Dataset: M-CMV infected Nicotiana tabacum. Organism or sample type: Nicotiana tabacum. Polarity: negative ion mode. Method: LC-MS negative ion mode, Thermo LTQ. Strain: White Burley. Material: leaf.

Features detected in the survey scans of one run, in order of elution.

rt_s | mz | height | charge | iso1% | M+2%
284 | 332.6 | 7.9e2 | - | - | -
284 | 682.6 | 7.4e2 | - | - | -
284 | 543.5 | 7.4e2 | - | - | -
284 | 599.4 | 1.0e3 | 1 | 57 | -
284 | 630.3 | 8.3e2 | - | - | -
284 | 500.7 | 8.2e2 | - | - | -
284 | 629.4 | 7.9e2 | - | - | -
284 | 389.5 | 7.7e2 | - | - | -
284 | 690.7 | 7.3e2 | - | - | -
284 | 711.3 | 7.1e2 | - | - | -
284 | 324.2 | 6.8e2 | - | - | -
284 | 871.2 | 6.7e2 | - | - | -
285 | 568.5 | 3.0e3 | - | - | -
285 | 645.5 | 1.8e3 | 1 | 42 | -
285 | 737.3 | 1.6e3 | - | - | -
285 | 671.0 | 1.3e3 | - | - | -
285 | 629.5 | 1.1e3 | - | - | -
285 | 581.6 | 8.4e2 | - | - | -
285 | 404.2 | 7.7e2 | - | - | -
285 | 675.5 | 6.9e2 | - | - | -
285 | 333.3 | 4.8e3 | - | - | -
285 | 567.4 | 3.1e3 | - | - | -
285 | 509.1 | 1.2e3 | - | - | -
285 | 731.2 | 9.3e2 | - | - | -
285 | 462.6 | 8.3e2 | - | - | -
285 | 821.3 | 6.6e2 | - | - | -
286 | 484.4 | 9.4e2 | - | - | -
286 | 590.6 | 8.8e2 | - | - | -
286 | 601.6 | 8.7e2 | - | - | -
286 | 759.7 | 7.3e2 | - | - | -
286 | 270.3 | 2.7e3 | - | - | -
286 | 160.3 | 2.1e3 | - | - | -
286 | 262.4 | 1.3e3 | - | - | -
286 | 261.2 | 1.2e3 | - | - | -
286 | 618.4 | 9.2e2 | - | - | -
286 | 663.3 | 8.7e2 | - | - | -
286 | 398.4 | 8.3e2 | - | - | -
286 | 721.2 | 7.0e2 | - | - | -
286 | 527.3 | 6.9e2 | - | - | -
286 | 588.3 | 4.0e3 | 1 | 34 | -
